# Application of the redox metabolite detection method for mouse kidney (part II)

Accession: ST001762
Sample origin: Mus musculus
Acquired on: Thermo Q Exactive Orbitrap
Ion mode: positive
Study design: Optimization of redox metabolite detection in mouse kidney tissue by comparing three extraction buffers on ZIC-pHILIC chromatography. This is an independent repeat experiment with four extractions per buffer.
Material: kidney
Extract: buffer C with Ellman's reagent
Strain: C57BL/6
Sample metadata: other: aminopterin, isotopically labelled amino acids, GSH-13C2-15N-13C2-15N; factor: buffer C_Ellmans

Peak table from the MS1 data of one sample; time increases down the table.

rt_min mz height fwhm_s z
11.15 307.150 3.6e5 19 -
11.15 442.043 3.3e5 15 -
11.15 403.171 3.1e5 15 -
11.15 291.119 2.9e5 15 -
11.15 746.219 2.8e5 5 -
11.15 538.084 2.7e5 15 -
11.15 246.145 2.6e5 30 -
11.15 749.106 2.3e5 11 -
11.15 182.081 2.3e5 13 -
11.15 505.085 2.1e5 15 -
11.15 162.113 1.9e5 9 -
11.15 402.021 1.8e5 13 -
11.15 506.007 1.6e5 11 -
11.15 402.162 1.5e5 11 -
11.15 104.120 1.4e5 6 -
11.15 743.153 1.1e5 9 -
11.15 118.086 9.7e4 11 -
11.15 407.269 9.5e4 13 -
11.15 139.018 8.3e4 15 -
11.18 104.079 4.7e5 13 -
11.18 373.047 3.8e5 15 -
11.18 721.172 3.7e5 13 -
11.18 375.115 3.1e5 15 -
11.18 247.165 2.6e5 13 -
11.18 448.168 2.3e5 13 -
11.18 391.146 1.5e5 13 -
11.18 364.042 1.5e5 11 -
11.18 408.029 1.5e5 13 -
11.18 447.347 1.2e5 65 -
11.18 550.058 9.6e4 9 -
11.18 293.170 8.6e4 13 -
11.18 141.091 8.4e4 15 -
11.18 213.160 7.6e4 11 -
11.22 766.065 3.8e5 15 1
11.22 84.044 2.0e5 13 -
11.22 392.166 1.8e5 37 -
11.22 572.040 1.8e5 11 -
11.22 82.675 1.6e5 15 -
11.22 385.085 1.0e5 9 -
11.26 339.059 2.2e5 13 -
11.26 401.119 2.2e5 13 -
11.26 234.145 1.8e5 17 -
11.26 243.026 1.6e5 15 -
11.26 82.674 1.1e5 15 -
11.26 282.221 1.1e5 58 -
11.26 136.105 9.4e4 9 -
11.26 89.060 8.6e4 11 -
11.29 106.111 6.5e5 28 -
11.29 261.037 6.2e5 30 -
11.29 606.133 4.6e5 11 -
11.29 140.995 2.9e5 19 -
11.29 278.063 2.8e5 15 -
11.29 261.156 2.7e5 17 -
11.29 283.019 2.5e5 13 -
11.29 301.079 2.4e5 13 -
11.29 371.101 2.2e5 152 -
11.29 235.129 2.1e5 22 -
11.29 225.016 2.0e5 11 -
11.29 204.027 1.7e5 13 -
11.29 746.387 1.3e5 4 -
11.29 364.135 1.1e5 15 -
11.29 102.055 9.4e4 11 -
11.29 104.223 9.1e4 15 -
11.33 205.155 9.1e5 19 1
11.33 320.109 6.2e5 15 -
11.33 352.117 4.6e5 13 1
11.33 483.015 3.6e5 17 -
11.33 208.982 3.0e5 17 -
11.33 399.224 2.9e5 13 -
11.33 485.011 2.0e5 13 -
11.33 689.208 2.0e5 41 -
11.33 591.171 1.8e5 17 -
11.33 342.091 1.7e5 15 -
11.33 488.191 1.7e5 11 -
11.33 610.184 1.5e5 58 1
11.33 260.076 1.4e5 15 -
11.33 503.104 1.2e5 11 -
11.33 321.067 1.1e5 11 -
11.36 105.113 5.7e5 17 -
11.36 104.079 4.7e5 15 -
11.36 519.170 4.6e5 11 -
11.36 97.991 3.2e5 76 -
11.36 104.115 3.2e5 6 -
11.36 104.098 3.1e5 32 -
11.36 84.044 2.9e5 11 -
11.36 104.114 2.7e5 15 -
11.36 451.049 2.5e5 15 -
11.36 429.068 2.3e5 13 -
11.36 148.114 2.1e5 30 -
11.36 259.140 2.1e5 13 -
11.36 104.118 2.1e5 11 -
11.36 669.162 1.7e5 9 -
11.36 118.086 1.1e5 9 -
11.36 282.112 1.1e5 9 -
11.36 260.197 1.1e5 13 -
11.36 277.227 1.0e5 11 -
11.36 525.087 1.0e5 9 -
11.40 370.074 7.8e5 13 -
11.40 132.077 7.6e5 9 -
11.40 128.071 6.6e5 19 -
11.40 385.208 5.1e5 13 -
11.40 315.059 3.5e5 13 -
11.40 541.152 2.4e5 11 -
11.40 384.093 2.4e5 19 -
11.40 727.208 2.3e5 9 -
11.40 162.112 2.1e5 9 -
11.40 244.071 1.9e5 17 -
11.40 274.140 1.9e5 17 -
11.40 529.106 1.8e5 17 -
11.40 306.129 1.4e5 19 -
11.40 356.168 1.2e5 9 -
11.40 125.071 1.2e5 212 -
11.40 137.046 1.1e5 13 -
11.40 306.070 1.1e5 19 -
11.40 403.233 1.0e5 17 -
11.40 304.175 1.0e5 9 -
11.40 134.045 9.5e4 13 -
11.40 189.135 6.6e4 26 -
11.44 507.124 9.5e5 13 1
11.44 104.116 2.2e5 6 -
11.44 249.144 1.8e5 17 -
11.44 297.123 1.8e5 13 -
11.44 243.064 1.7e5 13 -
11.44 416.203 1.5e5 15 -
11.44 335.135 1.5e5 24 -
11.44 378.998 1.5e5 15 -
11.44 281.021 1.1e5 13 -
11.44 328.075 9.2e4 13 -
11.44 182.084 7.2e4 20 -
11.47 263.087 9.6e5 13 1
11.47 104.104 9.2e5 9 -
11.47 104.112 8.9e5 19 -
11.47 233.124 7.2e5 13 -
11.47 104.113 5.1e5 17 -
11.47 321.051 2.9e5 19 -
11.47 281.030 2.3e5 19 -
11.47 383.229 9.8e4 15 -
11.47 115.123 7.5e4 33 -
11.47 400.148 7.4e4 9 -
11.47 177.148 7.1e4 80 -
11.47 261.242 6.5e4 24 -
11.47 285.069 6.3e4 9 -
11.47 143.082 6.1e4 72 -
11.49 746.219 9.5e4 9 -
11.51 192.050 8.1e5 15 -
11.51 332.109 3.7e5 15 -
11.51 405.127 3.4e5 17 -
11.51 656.094 1.9e5 15 -
11.51 306.093 1.9e5 11 -
11.51 384.107 1.2e5 11 -
11.51 553.169 1.1e5 13 -
11.51 402.162 1.1e5 13 -
11.51 174.040 7.9e4 41 -
11.51 102.091 7.7e4 17 -
11.51 335.156 7.1e4 13 -
11.54 287.038 3.8e5 26 -
11.54 333.084 3.0e5 13 -
11.54 385.015 2.4e5 24 -
11.54 645.132 1.2e5 13 -
11.54 372.101 1.1e5 20 -
11.54 688.972 9.2e4 24 -
11.58 287.135 6.7e5 13 1
11.58 191.103 5.5e5 13 -
11.58 355.019 4.3e5 13 -
11.58 307.161 1.7e5 15 -
11.58 314.095 1.4e5 9 -
11.58 350.119 1.4e5 13 -
11.58 343.033 1.3e5 24 -
11.58 269.116 1.1e5 15 -
11.58 377.001 1.0e5 13 -
11.58 746.138 9.5e4 12 3
11.58 104.079 8.8e4 11 -
11.58 172.116 8.7e4 182 -
11.58 213.084 7.1e4 11 -
11.58 406.997 6.8e4 11 -
11.58 413.240 6.6e4 9 -
11.58 153.091 6.4e4 78 -
11.58 399.251 6.4e4 176 -
11.58 139.050 6.3e4 13 -
11.62 128.954 1.0e5 30 -
11.62 304.079 8.2e4 15 -
11.62 164.008 8.1e4 56 -
11.62 164.930 7.6e4 17 -
11.62 141.051 7.1e4 35 -
11.62 220.925 6.9e4 17 -
11.62 115.075 6.2e4 59 -
11.65 290.146 6.2e5 15 1
11.65 168.990 2.2e5 13 -
11.65 275.135 1.1e5 30 -
11.65 212.953 1.0e5 13 -
11.65 225.072 9.4e4 52 -
11.65 150.979 8.6e4 9 -
11.65 365.106 8.5e4 22 -
11.65 190.972 8.2e4 13 -
11.65 433.039 7.5e4 9 -
11.65 355.259 7.0e4 17 -
11.65 262.907 7.0e4 11 -
11.65 195.025 6.9e4 11 -
11.65 103.956 6.4e4 11 -
11.65 137.046 6.4e4 28 -
